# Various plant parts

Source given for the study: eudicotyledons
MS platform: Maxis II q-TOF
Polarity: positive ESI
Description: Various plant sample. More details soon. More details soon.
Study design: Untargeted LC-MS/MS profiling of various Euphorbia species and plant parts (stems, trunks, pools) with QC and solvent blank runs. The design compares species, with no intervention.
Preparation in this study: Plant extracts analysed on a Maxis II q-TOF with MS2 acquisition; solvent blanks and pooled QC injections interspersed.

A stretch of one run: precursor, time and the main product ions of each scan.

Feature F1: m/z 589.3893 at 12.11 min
105.0691 3
121.1000 4
123.1157 3
135.1172 6
149.1313 7
163.0399 16
177.1628 5
181.0488 3
187.1451 4
201.1640 4
203.1401 5
205.1578 85
205.1937 19
206.1595 6
217.1948 6
219.1723 3
391.3304 3
409.3467 12
410.3473 4
589.3864 100

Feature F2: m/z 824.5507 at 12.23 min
119.0841 6
147.1153 13
159.1185 13
161.1327 11
173.1332 7
217.1580 6
259.2045 33
260.2089 8
261.2209 13
333.2397 30
335.2581 56
336.2606 9
349.2383 13
381.2890 6
609.4436 7
609.4519 8
611.4653 100
611.5535 7
612.4692 20
626.4551 9
627.4636 8
824.5478 13

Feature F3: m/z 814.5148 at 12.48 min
81.0701 2
133.0968 1
136.1158 1
147.1163 3
165.1240 1
166.0884 2
201.1670 2
300.1621 1
335.2191 1
335.2483 2
336.2535 2
339.1870 1
353.2829 1
384.3322 2
403.2417 1
442.3780 1
519.2877 3
525.4257 2
595.1541 1
612.4849 1
772.3943 1
814.5185 100

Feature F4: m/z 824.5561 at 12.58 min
121.1003 5
229.1433 5
241.1954 5
257.1896 7
259.2054 20
261.2213 12
269.1745 9
275.2007 16
309.2051 6
333.2429 27
335.2586 81
336.2608 11
349.2368 21
489.3570 13
529.3901 24
530.3911 6
569.4201 14
593.4557 6
609.4519 14
611.4692 100
612.4698 22
824.5527 10

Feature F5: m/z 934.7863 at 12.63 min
109.0999 4
175.1470 3
191.1795 4
207.1745 4
217.1944 6
229.1955 4
247.2050 7
407.3656 8
425.3772 44
426.3811 11
441.3723 100
442.3752 25

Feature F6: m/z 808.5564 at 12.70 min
121.0998 3
133.1017 3
135.1179 4
147.1182 5
159.1172 5
161.1321 4
241.1955 6
259.2053 27
260.2064 3
261.2214 5
331.2283 3
333.2419 28
334.2435 3
335.2575 34
336.2624 6
337.2706 4
349.2400 3
593.4543 6
610.4534 5
611.4667 100
612.4694 24
755.5156 3

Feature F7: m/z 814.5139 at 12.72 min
75.9176 2
97.0663 2
104.9098 2
109.1004 2
121.1057 2
123.1201 2
127.1113 2
136.1252 2
159.1141 5
183.1153 2
191.1037 2
207.1438 3
249.1531 2
307.1805 2
453.3117 2
478.3486 2
535.2778 2
536.1796 2
737.5289 2
776.7214 2
785.3826 2
814.5155 100

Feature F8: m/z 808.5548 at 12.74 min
81.0711 3
107.0836 4
121.0981 3
135.1155 5
147.1158 4
161.1334 4
241.1948 3
257.1867 4
259.2036 31
260.2086 5
261.2213 8
333.2409 36
334.2471 4
335.2552 36
336.2599 8
337.2680 9
349.2353 5
351.2466 4
593.4503 8
610.4498 11
611.4638 100
612.4661 18

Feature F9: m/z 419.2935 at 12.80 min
81.0710 27
107.0852 30
109.0649 44
121.1030 21
123.1141 38
135.0783 28
135.1156 36
137.0947 26
145.1001 38
147.1184 34
149.0964 40
151.1126 28
161.0960 27
171.1155 26
197.1313 28
202.1701 21
209.1299 20
223.1475 28
283.2078 28
401.3013 23
403.3545 26
419.2974 100

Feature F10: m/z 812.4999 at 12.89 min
93.0580 1
133.1011 1
135.1229 1
141.0955 1
145.0496 1
161.1312 2
173.1349 1
183.1173 1
201.1639 1
203.1018 1
245.2174 1
260.2025 2
275.2076 1
316.1965 1
321.2453 1
336.3224 1
477.3163 1
519.3051 2
533.2744 2
599.4614 2
735.5237 1
812.4966 100

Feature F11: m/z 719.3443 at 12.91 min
95.0809 3
107.0830 2
119.0856 2
149.1278 2
159.1153 3
515.2283 2
516.2503 3
575.2640 62
576.2643 17
701.3284 6
701.4338 2
719.3428 100

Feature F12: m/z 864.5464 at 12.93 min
95.0840 5
121.1007 6
123.1152 5
135.1182 6
147.1182 4
149.1307 6
151.0733 7
159.1151 4
161.1355 5
191.1066 16
243.2079 4
259.2036 6
261.2215 21
333.2414 8
335.2567 100
336.2608 14
337.2729 10
569.2950 9
595.4719 10
613.4791 26
614.4834 9
864.5423 15

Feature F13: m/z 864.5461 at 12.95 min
109.1001 4
121.1008 5
123.1157 4
135.1176 4
147.1173 3
149.1325 4
163.1470 3
191.1075 7
243.2114 4
259.2056 8
261.2209 19
333.2419 8
335.2581 100
336.2603 12
337.2713 9
569.2925 9
595.4691 10
596.4698 3
613.4816 27
614.4891 7
864.5471 13

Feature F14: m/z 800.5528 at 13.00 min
121.1016 11
159.1196 7
161.1332 6
173.1341 5
229.1423 5
241.1939 7
259.2072 17
275.1964 11
291.1971 10
311.2587 100
312.2600 13
333.2418 26
349.2332 15
465.3596 7
505.3880 34
506.3888 11
545.4256 12
569.4544 11
585.4510 12
587.4664 68
588.4665 18
800.5412 7

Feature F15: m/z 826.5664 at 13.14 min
95.0855 6
121.0995 7
129.0557 6
147.1179 6
149.1328 8
173.1275 6
243.2117 6
259.2058 6
261.2220 23
269.1755 15
333.2397 9
335.2582 100
336.2630 17
337.2733 10
351.2516 11
413.2140 7
529.3892 67
530.3933 16
595.4763 5
613.4795 71
614.4877 18
826.5651 10

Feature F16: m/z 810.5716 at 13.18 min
121.1021 3
123.1176 3
133.1008 6
137.1321 3
147.1206 4
159.1127 4
159.1193 5
163.1503 3
173.1327 4
187.1503 4
241.1925 6
259.2061 12
261.2229 21
333.2406 15
335.2564 64
336.2614 9
337.2724 17
351.2626 4
595.4796 12
613.4812 100
613.5692 4
614.4843 32

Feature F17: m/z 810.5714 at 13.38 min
147.1177 4
159.1180 4
161.1320 4
241.1959 7
243.2123 5
259.2046 19
260.2125 3
261.2181 9
333.2436 32
333.2845 3
334.2451 5
335.2560 19
337.2723 42
338.2751 4
595.4713 11
596.4645 4
613.4807 100
614.4835 27
757.5231 3

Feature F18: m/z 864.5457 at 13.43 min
93.0704 4
109.1019 4
121.1017 4
133.1002 3
135.1160 5
147.1168 4
149.1341 5
151.0759 10
159.1151 3
191.1062 13
243.2103 5
259.2044 8
261.2210 22
333.2416 9
335.2575 100
336.2609 16
337.2721 12
595.4696 11
596.4777 4
613.4830 39
614.4894 10
864.5391 4

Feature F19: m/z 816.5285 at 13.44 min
111.1188 3
115.0749 2
147.0442 1
153.1323 2
163.1149 2
179.0997 2
193.1565 2
200.1592 2
201.1673 2
205.0998 1
205.1329 1
222.1518 1
245.0410 2
251.1970 2
253.1984 1
273.1701 2
341.1784 2
358.3277 2
459.3036 1
535.2920 2
538.1795 2
816.5299 100

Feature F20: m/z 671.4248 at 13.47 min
315.0907 4
375.1189 52
376.1185 9
393.1292 100
393.1866 4
394.1360 6
671.4329 24

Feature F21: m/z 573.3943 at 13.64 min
109.0996 3
135.1182 6
137.1343 3
147.0422 18
149.1307 4
165.0527 3
177.1643 4
191.1848 3
205.1577 80
205.1927 15
206.1582 7
219.1690 3
221.0470 3
239.0536 21
241.0709 20
257.0691 3
295.1190 9
297.1310 4
313.1258 4
409.3441 9
425.2507 3
573.3889 100

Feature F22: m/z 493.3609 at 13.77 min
95.0873 4
107.0908 3
109.1003 3
135.1154 2
137.1409 4
138.0557 9
149.0951 3
149.1353 2
166.0491 66
167.0591 6
175.1454 3
177.1649 3
227.2349 4
329.3190 3
457.3516 17
458.3549 13
459.3416 5
475.3945 7
476.3259 9
476.3969 6
477.4147 3
493.3584 100

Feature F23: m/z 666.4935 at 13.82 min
95.0869 5
137.0600 21
137.0846 4
147.1177 3
165.1264 4
181.1218 3
231.1800 4
249.1889 8
277.1778 100
278.1839 8
295.1917 8
337.2708 66
338.2785 7
351.2160 57
352.2153 3
369.2233 6
613.4449 78
614.4470 15
625.3863 4
631.4587 13

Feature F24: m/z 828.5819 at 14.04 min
95.0865 7
125.0942 7
127.0392 9
139.1103 11
193.1569 8
261.2215 14
263.2389 8
269.1743 37
293.1721 12
335.2538 38
337.2716 100
338.2739 22
351.2435 12
489.3518 7
491.3752 10
531.4012 88
532.3966 28
597.4917 11
613.4824 22
615.4902 91
616.4987 24
828.5865 14

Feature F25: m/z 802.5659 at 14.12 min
119.0887 6
133.0985 6
161.1308 9
227.1251 7
229.1406 8
241.1919 11
259.2041 43
269.1717 6
275.1988 20
313.2725 100
314.2787 9
333.2402 34
349.2371 18
373.1841 8
467.3694 26
507.4016 30
508.4043 6
571.4702 6
587.4655 11
589.4792 86
590.4799 22
802.5574 6

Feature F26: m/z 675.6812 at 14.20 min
303.3045 8
321.3153 29
322.3176 3
338.3452 100
338.9550 5
339.3455 33

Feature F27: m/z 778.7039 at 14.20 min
321.3142 9
338.3402 100
339.3433 10
423.3587 12
440.3646 4
441.3691 13

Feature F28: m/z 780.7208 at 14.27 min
135.1151 4
149.1314 4
177.1633 5
321.3151 6
338.3405 100
339.3447 16
407.3676 5
425.3758 14
443.3809 3

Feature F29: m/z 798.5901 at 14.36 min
113.1323 17
149.0240 92
150.0267 4
167.0340 30
261.1484 11
279.1591 26
391.2858 100
392.2878 16

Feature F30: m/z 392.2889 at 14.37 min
149.0256 100
150.0271 18
167.0346 31
168.0376 5
279.1591 4

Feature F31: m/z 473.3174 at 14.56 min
171.0639 2
271.2412 2
361.1901 24
362.1958 3
417.2531 65
418.2554 13
439.3509 4
455.3496 2
455.3923 2
457.3682 3
473.3168 100

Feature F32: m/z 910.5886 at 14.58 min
85.0284 3
127.0383 6
133.0997 4
135.1148 3
145.0487 11
161.1329 4
163.0598 9
243.2090 4
259.2039 9
261.2209 19
263.0761 21
281.0863 3
333.2418 11
335.2574 100
336.2599 15
337.2726 12
595.4718 13
596.4730 4
613.4803 53
614.4819 15
910.5917 4

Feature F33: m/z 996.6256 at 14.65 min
93.0696 3
95.0842 4
109.0271 4
109.1011 6
121.0990 6
127.0371 8
133.0492 7
145.0472 7
187.0608 29
205.0699 73
206.0690 4
243.2096 3
259.2045 9
261.2201 20
333.2430 14
335.2570 100
336.2627 14
337.2731 12
349.1127 6
595.4704 10
613.4821 51
614.4841 11

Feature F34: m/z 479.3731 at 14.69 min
81.0701 13
89.0594 18
95.0855 16
109.1015 16
135.1154 13
153.0543 15
165.0912 23
237.1468 14
265.1780 20
279.1922 18
293.2117 20
307.2261 26
335.2524 17
391.3174 15
419.3504 72
427.3963 13
428.3917 14
443.3441 19
444.3513 19
445.3646 14
461.3611 43
479.3677 100

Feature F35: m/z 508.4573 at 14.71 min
85.1024 7
89.0604 17
133.0861 30
149.0965 5
155.1824 3
177.1145 16
195.1183 4
207.0981 6
221.1354 4
239.1476 20
297.3241 3
341.3391 6
491.4269 100
491.4909 7
492.4300 16
508.4539 28

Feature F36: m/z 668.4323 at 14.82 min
313.1159 4
329.1131 31
330.1157 7
357.1076 36
358.1111 7
389.1324 100
390.1384 42

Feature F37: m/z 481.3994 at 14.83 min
111.1160 4
140.0692 5
141.0536 3
168.0651 81
169.0688 5
186.0758 100
187.0788 7
222.1118 21
240.1227 9
334.2359 4
352.2450 4
464.3747 7

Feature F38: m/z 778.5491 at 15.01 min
147.1164 4
149.1317 3
229.1948 3
245.1902 5
247.2048 10
259.2052 7
261.2213 13
319.2263 8
321.2425 73
322.2455 9
323.2589 11
333.2404 9
335.2584 69
336.2611 10
337.2722 8
581.4559 20
582.4589 5
599.4683 100
600.4678 17

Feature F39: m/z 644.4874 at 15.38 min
93.0681 7
109.0994 5
119.0838 6
121.0997 6
123.1148 5
133.1018 7
145.0990 6
147.1166 5
149.0946 6
159.1141 8
203.1410 6
219.1723 100
220.1751 8
257.1861 5
275.2002 42
276.2040 5
335.2556 73
336.2531 9
349.2357 31
609.4485 91
610.4516 26
627.4532 5

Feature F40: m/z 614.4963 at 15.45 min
95.0837 5
109.1008 3
121.1008 4
123.1138 3
149.1331 5
165.1265 4
195.1367 4
207.1740 4
213.1452 3
225.1826 16
231.1578 7
243.1943 23
249.1816 24
267.1935 28
269.1714 14
313.2708 100
314.2764 8
341.2278 96
342.2324 7
579.4574 45
580.4550 11
614.4877 4

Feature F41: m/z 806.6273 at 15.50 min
71.0862 4
85.1018 13
127.1468 44
147.1152 4
149.0220 21
167.0343 5
203.1764 14
275.1624 31
293.1699 11
419.3104 100
420.3147 16

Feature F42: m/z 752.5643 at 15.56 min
171.1353 17
223.1711 15
241.1786 20
261.2189 14
269.1722 14
313.1969 74
315.2112 46
335.2554 100
336.2559 16
383.2719 6
439.3019 8
457.3073 23
458.3104 7
501.3831 7
573.4037 43
574.4425 6
575.4297 23
576.4242 14
591.4235 11
681.5076 23
699.5274 6
717.5209 25

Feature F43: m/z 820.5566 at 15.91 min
81.0693 3
109.0995 3
135.1172 4
149.1310 3
163.1463 3
173.0424 7
243.2082 4
259.2040 9
261.2202 19
333.2385 8
335.2554 100
336.2595 15
337.2716 12
366.3707 6
595.4680 11
613.4756 34
614.4818 9
820.5463 7

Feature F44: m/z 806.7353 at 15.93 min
205.1936 4
349.3442 8
366.3696 100
367.3719 16
441.3679 12

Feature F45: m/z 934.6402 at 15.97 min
219.1746 17
259.1687 8
415.1732 37
471.2359 51
472.2385 8
527.2988 87
528.3024 15
563.2239 9
581.2356 39
583.3598 16
619.2845 10
637.2966 61
638.2991 14
639.4204 13
675.3481 16
693.3600 72
694.3640 21
731.4138 20
749.4212 100
750.4252 29
805.4818 24
934.6355 67

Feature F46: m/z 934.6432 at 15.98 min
219.1727 5
415.1739 16
471.2344 22
472.2420 5
527.2983 41
528.3027 9
581.2367 18
583.3589 10
619.2892 5
637.2989 29
638.3026 7
639.4225 9
675.3486 8
693.3615 47
694.3660 14
731.4113 14
749.4254 100
750.4265 22
805.4864 19
806.4898 6
861.5490 5
934.6403 59

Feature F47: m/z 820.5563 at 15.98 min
95.0856 3
109.1006 4
135.1152 3
147.1172 4
149.1324 4
161.1312 4
173.0433 12
243.2088 5
259.2049 7
261.2205 18
333.2408 9
335.2565 100
336.2586 14
337.2705 11
595.4666 10
613.4799 36
614.4791 9

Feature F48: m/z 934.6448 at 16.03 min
219.1731 15
415.1725 38
471.2368 55
472.2397 10
527.2994 94
528.3008 17
563.2264 9
581.2346 41
582.2408 9
583.3652 19
619.2885 9
637.3013 63
638.3011 13
639.4285 15
675.3512 17
693.3614 81
694.3624 21
731.4146 19
749.4255 100
750.4264 30
805.4894 24
934.6382 53

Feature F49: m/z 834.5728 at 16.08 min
95.0849 4
97.0280 4
107.0858 4
109.1004 4
135.1160 4
147.1173 4
149.1309 4
161.1319 3
163.1471 3
187.0602 5
191.1052 7
205.0706 15
243.2105 4
259.2043 9
261.2217 18
333.2401 10
335.2574 100
336.2616 11
337.2735 13
595.4684 11
613.4810 38
614.4845 7

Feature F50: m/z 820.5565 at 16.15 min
95.0852 3
109.1013 3
135.1164 3
149.1332 3
173.0448 4
243.2103 4
259.2053 7
261.2218 19
333.2424 9
335.2585 100
336.2605 14
337.2734 10
525.3055 4
595.4706 14
596.4747 3
613.4831 33
614.4853 10
820.5565 23

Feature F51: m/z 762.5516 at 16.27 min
149.1319 3
150.0772 5
161.1313 3
163.1482 3
243.2127 4
259.2067 8
261.2221 16
333.2429 9
335.2597 100
336.2632 14
337.2743 12
467.3032 3
595.4717 11
613.4849 36
614.4881 10
762.5566 10

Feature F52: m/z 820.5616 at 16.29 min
119.0378 4
121.1023 6
131.0835 5
133.1003 4
135.1207 5
149.1329 5
173.1303 7
191.0565 4
243.2121 9
259.2088 13
261.2210 27
333.2478 14
335.2611 100
336.2652 18
337.2770 13
451.2908 4
525.3109 4
595.4717 9
596.4706 4
613.4814 35
614.4839 12
820.5655 25

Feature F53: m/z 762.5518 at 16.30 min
95.0870 3
109.1021 3
135.1174 3
149.1333 3
150.0766 4
243.2129 4
259.2063 7
261.2229 17
333.2440 9
335.2604 100
336.2625 14
337.2758 10
467.3010 3
595.4755 14
596.4760 3
613.4858 39
614.4895 9
762.5569 13

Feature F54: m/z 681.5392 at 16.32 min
107.0501 32
109.0976 39
121.1054 28
133.1059 44
135.1217 28
139.0765 22
145.1015 21
149.0978 25
151.0776 47
153.1296 24
163.1516 27
173.1375 18
205.1253 19
211.1442 20
227.1273 23
229.1956 32
293.2172 25
295.1769 32
313.1914 100
314.1984 19
408.3349 18
466.3468 21

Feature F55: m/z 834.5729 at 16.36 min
127.0399 7
133.0524 3
145.0508 6
161.1349 4
187.0614 16
205.0721 25
259.2063 7
261.2228 19
333.2434 8
335.2601 100
336.2641 11
337.2743 11
595.4728 11
613.4867 31
614.4916 8
834.5782 20

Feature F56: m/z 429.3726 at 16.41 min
85.1018 2
95.0859 1
109.1024 2
149.0963 1
163.1115 9
165.0916 41
166.0948 3
191.1052 3
205.1223 6
219.1377 3
233.1526 2
289.2155 2
303.2325 2
317.2480 2
401.3422 2
411.3568 2
411.3634 2
429.3739 100

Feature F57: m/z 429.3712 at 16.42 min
95.0852 2
149.0954 3
163.1117 10
165.0915 46
166.0956 2
175.1119 3
177.0916 3
191.1070 4
201.1287 1
205.1225 4
219.1388 4
233.1517 2
247.1716 2
275.2009 1
289.2153 2
303.2338 2
317.2460 2
401.3434 1
411.3658 1
429.3739 100

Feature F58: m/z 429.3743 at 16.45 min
149.0955 1
163.1112 7
165.0914 35
166.0933 2
175.1121 2
177.0905 3
191.1060 3
201.1274 1
205.1219 4
219.1383 3
233.1525 2
247.1695 1
275.1990 1
289.2159 1
303.2296 1
401.3392 1
411.3613 2
429.3739 100

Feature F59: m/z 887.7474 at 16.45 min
165.0911 9
205.1941 4
359.2922 3
385.3079 3
429.3719 100
430.3748 21
441.3716 37
442.3750 8

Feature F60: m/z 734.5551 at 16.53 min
149.1321 4
171.1378 100
172.1431 8
225.1842 9
231.1586 7
243.1968 5
249.1864 5
261.2202 11
267.1935 8
269.1749 69
270.1758 6
433.3322 16
439.3083 21
440.3101 3
547.3975 19
548.4056 4
601.4473 11

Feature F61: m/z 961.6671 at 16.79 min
91.0387 5
95.0849 3
145.0493 5
163.0596 14
163.1471 4
243.2081 6
261.2207 43
262.2240 15
335.2566 96
336.2601 46
337.2659 5
341.3044 100
342.3069 42
343.3090 4
601.5181 26
602.5200 29
603.5266 4
619.5257 39
620.5315 43
621.5350 5

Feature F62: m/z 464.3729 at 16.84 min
145.0280 5
177.0546 86
178.0578 7
195.0656 100
196.0677 7
429.3716 3
447.3461 50
448.3476 14

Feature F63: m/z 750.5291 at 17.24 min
149.0966 23
175.0755 5
225.1289 10
227.1044 11
237.1306 7
239.1805 5
253.1189 9
255.1367 4
261.1613 5
267.1740 51
268.1823 7
277.1601 13
279.1807 9
295.1693 100
296.1680 8
313.1801 94
314.1839 36
315.1894 6
461.2645 8
531.3845 9
549.3954 11
550.4027 4
